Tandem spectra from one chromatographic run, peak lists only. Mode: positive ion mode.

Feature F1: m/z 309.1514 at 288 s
107.050 : 2732; 155.034 : 3318; 163.116 : 4682; 165.093 : 3171; 165.127 : 5268; 169.120 : 3318; 178.080 : 2634; 189.125 : 4438; 193.120 : 4096; 201.129 : 2829; 245.063 : 3562; 245.191 : 5512; 267.102 : 3220; 291.195 : 9999; 293.215 : 4633; 307.112 : 2683; 307.156 : 4194; 307.192 : 5610

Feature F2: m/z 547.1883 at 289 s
145.029 : 414; 187.129 : 382; 233.050 : 489; 233.077 : 2044; 257.155 : 377; 307.134 : 398; 313.231 : 371; 320.224 : 446; 329.218 : 377; 337.024 : 452; 337.102 : 9999; 338.110 : 3281; 339.114 : 446; 459.158 : 387; 527.271 : 479; 545.218 : 608; 545.265 : 936; 545.320 : 387

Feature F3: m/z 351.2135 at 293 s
95.085 : 445; 99.083 : 482; 159.116 : 452; 183.180 : 392; 189.127 : 445; 193.126 : 543; 232.208 : 422; 247.198 : 565; 250.146 : 399; 277.206 : 565; 279.237 : 505; 289.184 : 392; 297.258 : 384; 303.186 : 384; 313.067 : 535; 349.151 : 633; 349.197 : 2697; 351.212 : 9999

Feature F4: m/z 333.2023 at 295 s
95.086 : 1905; 111.082 : 762; 127.103 : 808; 149.059 : 9999; 151.062 : 774; 157.121 : 889; 185.126 : 947; 273.151 : 843; 275.229 : 889; 279.122 : 796; 279.216 : 1028; 279.232 : 1328; 295.216 : 1224; 297.238 : 866; 298.218 : 796; 315.237 : 1051; 331.193 : 785; 333.201 : 8739

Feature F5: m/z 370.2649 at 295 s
99.071 : 587; 109.099 : 1282; 162.132 : 910; 165.118 : 523; 180.144 : 702; 227.070 : 537; 229.145 : 9999; 230.128 : 616; 230.154 : 1548; 269.134 : 559; 269.170 : 1225; 277.219 : 2737; 279.200 : 566; 351.198 : 967; 351.253 : 2242; 352.212 : 551; 352.252 : 1496; 353.263 : 695

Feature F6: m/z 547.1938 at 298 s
161.124 : 354; 233.076 : 1667; 234.076 : 457; 261.184 : 394; 279.163 : 406; 312.241 : 543; 333.207 : 348; 337.029 : 771; 337.101 : 9999; 337.163 : 1205; 338.108 : 1942; 339.182 : 377; 485.220 : 366; 495.304 : 360; 545.183 : 440; 545.276 : 1056; 545.310 : 777; 545.351 : 754

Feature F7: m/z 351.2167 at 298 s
83.088 : 3164; 94.075 : 4294; 95.082 : 2598; 109.091 : 3220; 135.113 : 6667; 149.071 : 3729; 173.090 : 2994; 176.150 : 2542; 177.125 : 4182; 207.094 : 4011; 228.197 : 2994; 231.213 : 3729; 235.141 : 3051; 253.047 : 2656; 290.166 : 2656; 306.212 : 3614; 307.159 : 2994; 349.204 : 9999

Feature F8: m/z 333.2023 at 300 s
105.032 : 981; 107.085 : 782; 127.058 : 810; 137.051 : 981; 149.062 : 9076; 150.060 : 2873; 171.084 : 768; 179.108 : 1251; 211.149 : 896; 217.144 : 796; 245.070 : 1095; 278.223 : 825; 279.227 : 2076; 299.186 : 1195; 315.051 : 967; 315.191 : 810; 331.190 : 1180; 333.199 : 9999

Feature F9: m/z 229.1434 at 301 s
109.106 : 1254; 130.095 : 2780; 149.059 : 1797; 155.101 : 1831; 172.087 : 1220; 174.126 : 1797; 175.081 : 1728; 182.139 : 1017; 193.157 : 2812; 210.080 : 1526; 213.106 : 644; 229.146 : 9999

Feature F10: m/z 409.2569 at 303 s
97.016 : 1103; 138.071 : 904; 168.072 : 1103; 207.087 : 705; 223.119 : 944; 234.143 : 705; 250.095 : 798; 256.216 : 718; 261.097 : 1529; 271.232 : 904; 296.108 : 811; 302.126 : 984; 337.117 : 758; 339.213 : 838; 345.213 : 851; 407.210 : 1462; 407.259 : 878; 409.254 : 9999

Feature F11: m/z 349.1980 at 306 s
98.993 : 2102; 106.078 : 1974; 133.078 : 1719; 133.090 : 1719; 160.120 : 2229; 177.164 : 1911; 201.112 : 2070; 213.086 : 1815; 249.059 : 1974; 254.102 : 1942; 274.154 : 2261; 275.124 : 9999; 278.217 : 1974; 297.239 : 1783; 331.246 : 2006; 333.109 : 2229; 336.040 : 2038; 347.038 : 1719

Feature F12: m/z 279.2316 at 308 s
95.089 : 9999; 109.101 : 4915; 123.074 : 5169; 125.058 : 7459; 126.136 : 6099; 135.110 : 6187; 145.106 : 5337; 149.098 : 4830; 169.122 : 7032; 195.139 : 4577; 209.154 : 6357; 210.162 : 5000; 227.065 : 4407; 236.923 : 5507; 245.184 : 4745; 261.216 : 7882; 277.163 : 4830; 277.197 : 4915

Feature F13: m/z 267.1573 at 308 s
111.081 : 1117; 115.076 : 1254; 119.061 : 1090; 139.106 : 2043; 181.125 : 1662; 191.107 : 1880; 197.131 : 1226; 220.173 : 1362; 221.114 : 1961; 231.159 : 1771; 245.054 : 1307; 249.200 : 926; 249.227 : 1008; 250.180 : 1254; 263.095 : 899; 265.178 : 1880; 265.220 : 926; 267.156 : 9999

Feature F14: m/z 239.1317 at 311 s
105.033 : 3781; 115.044 : 987; 117.089 : 1135; 123.049 : 1197; 163.075 : 9999; 164.067 : 1407; 181.126 : 1177; 203.187 : 1512; 206.985 : 567; 221.190 : 2773

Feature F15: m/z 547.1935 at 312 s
199.124 : 492; 233.074 : 2883; 234.080 : 1001; 293.181 : 546; 316.127 : 619; 317.198 : 400; 335.152 : 637; 335.214 : 965; 336.229 : 425; 337.104 : 9999; 337.219 : 843; 338.105 : 1644; 339.114 : 643; 429.269 : 413; 529.338 : 419; 538.501 : 540; 545.321 : 583; 545.371 : 704

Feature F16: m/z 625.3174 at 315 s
173.110 : 541; 211.096 : 897; 243.200 : 547; 277.219 : 660; 279.205 : 582; 295.224 : 778; 296.229 : 558; 297.245 : 660; 311.123 : 2536; 313.229 : 547; 335.180 : 677; 335.217 : 2138; 337.121 : 558; 337.212 : 565; 437.214 : 2055; 622.043 : 826; 623.344 : 843; 625.309 : 9999

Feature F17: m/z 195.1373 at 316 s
79.056 : 4923; 81.068 : 4090; 93.069 : 9999; 94.076 : 6815; 107.089 : 3938; 118.942 : 5300; 121.107 : 3181; 132.019 : 2726; 133.103 : 4467; 135.121 : 6666; 139.063 : 5681; 150.061 : 2500; 151.054 : 3634; 159.125 : 5981; 177.130 : 4090; 179.101 : 3181

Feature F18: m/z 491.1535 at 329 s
105.032 : 4675; 149.058 : 7255; 153.083 : 1531; 160.996 : 1865; 179.004 : 1844; 197.010 : 2264; 223.027 : 1929; 249.034 : 2431; 267.060 : 1677; 329.188 : 1614; 334.094 : 9999; 371.049 : 2096; 371.081 : 3564; 389.096 : 2390; 475.106 : 6396; 476.105 : 4296; 489.278 : 1824; 489.303 : 3249

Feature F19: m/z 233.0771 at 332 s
175.136 : 396; 180.066 : 233; 230.941 : 241; 231.041 : 365; 233.078 : 9999

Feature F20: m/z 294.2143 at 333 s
107.088 : 3680; 109.103 : 4792; 121.095 : 5554; 123.112 : 3542; 125.098 : 4027; 135.088 : 3819; 149.053 : 4234; 149.079 : 5000; 152.083 : 4304; 167.109 : 3957; 177.122 : 5069; 179.148 : 4027; 203.048 : 7430; 215.168 : 4165; 219.146 : 3473; 267.045 : 5554; 277.218 : 7361; 294.217 : 9999

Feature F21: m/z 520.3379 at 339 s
97.063 : 1069; 104.106 : 1675; 107.085 : 1116; 157.123 : 1132; 163.077 : 1562; 173.093 : 1037; 184.070 : 9999; 185.077 : 1914; 213.110 : 1212; 240.087 : 1069; 257.182 : 1020; 281.180 : 1084; 335.150 : 1069; 383.204 : 1020; 417.157 : 1037; 502.339 : 2090; 517.301 : 1069; 518.305 : 1643

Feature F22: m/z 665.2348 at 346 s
333.169 : 383; 337.104 : 7968; 338.108 : 1991; 339.104 : 346; 351.119 : 9999; 351.187 : 323; 352.126 : 2462; 353.122 : 355; 355.193 : 413; 663.383 : 373; 663.449 : 844

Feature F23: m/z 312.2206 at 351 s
97.067 : 1020; 111.048 : 1626; 111.115 : 1297; 149.058 : 8183; 159.071 : 1194; 169.122 : 1557; 183.104 : 882; 183.132 : 934; 223.096 : 900; 247.208 : 6176; 248.208 : 1575; 275.207 : 2561; 276.203 : 1678; 289.047 : 1211; 293.209 : 9999; 294.205 : 1678; 295.237 : 917; 307.155 : 882

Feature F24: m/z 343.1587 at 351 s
105.031 : 1284; 106.033 : 1094; 109.102 : 443; 163.038 : 913; 163.077 : 9999; 163.113 : 651; 164.074 : 1121; 167.070 : 561; 199.138 : 470; 222.125 : 660; 245.141 : 488; 270.080 : 452; 284.028 : 506; 285.163 : 425; 323.254 : 452; 324.216 : 533; 325.192 : 642; 341.192 : 579

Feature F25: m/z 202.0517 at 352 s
104.076 : 7276; 105.031 : 9999; 197.007 : 5716

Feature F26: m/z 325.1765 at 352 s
127.146 : 2379; 138.981 : 2025; 156.995 : 9130; 163.078 : 2412; 169.051 : 2090; 187.162 : 2058; 193.125 : 1929; 209.158 : 1800; 213.059 : 9999; 223.037 : 1993; 264.862 : 1865; 265.239 : 1897; 269.120 : 5307; 306.216 : 1929; 307.279 : 5078; 323.201 : 2058; 323.223 : 2507; 323.255 : 1865

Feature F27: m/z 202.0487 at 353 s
105.042 : 2109; 170.068 : 1371; 202.051 : 9999

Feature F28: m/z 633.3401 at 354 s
317.208 : 365; 318.234 : 348; 319.228 : 451; 335.179 : 774; 335.213 : 829; 337.106 : 9999; 337.190 : 316; 337.231 : 980; 338.109 : 2544; 338.237 : 405; 353.204 : 331; 365.139 : 1025

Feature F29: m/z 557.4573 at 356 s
123.113 : 402; 170.072 : 367; 187.148 : 416; 209.113 : 381; 211.148 : 420; 261.106 : 416; 279.223 : 526; 343.263 : 354; 361.312 : 491; 401.346 : 394; 446.245 : 394; 521.425 : 1712; 522.448 : 690; 539.380 : 407; 539.445 : 1704; 540.439 : 1203; 541.283 : 407; 557.456 : 9999

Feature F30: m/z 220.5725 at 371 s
90.869 : 3828; 105.001 : 2342; 105.035 : 7792; 163.076 : 9999; 191.143 : 1666; 203.184 : 2793; 206.095 : 2071; 213.001 : 2973

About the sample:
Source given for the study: environmental samples
MS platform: maXis
Method: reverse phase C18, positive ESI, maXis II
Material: soil swab near human cadaver
Treatment: cadaver decomposition
Setting: temperate forest facility
Study: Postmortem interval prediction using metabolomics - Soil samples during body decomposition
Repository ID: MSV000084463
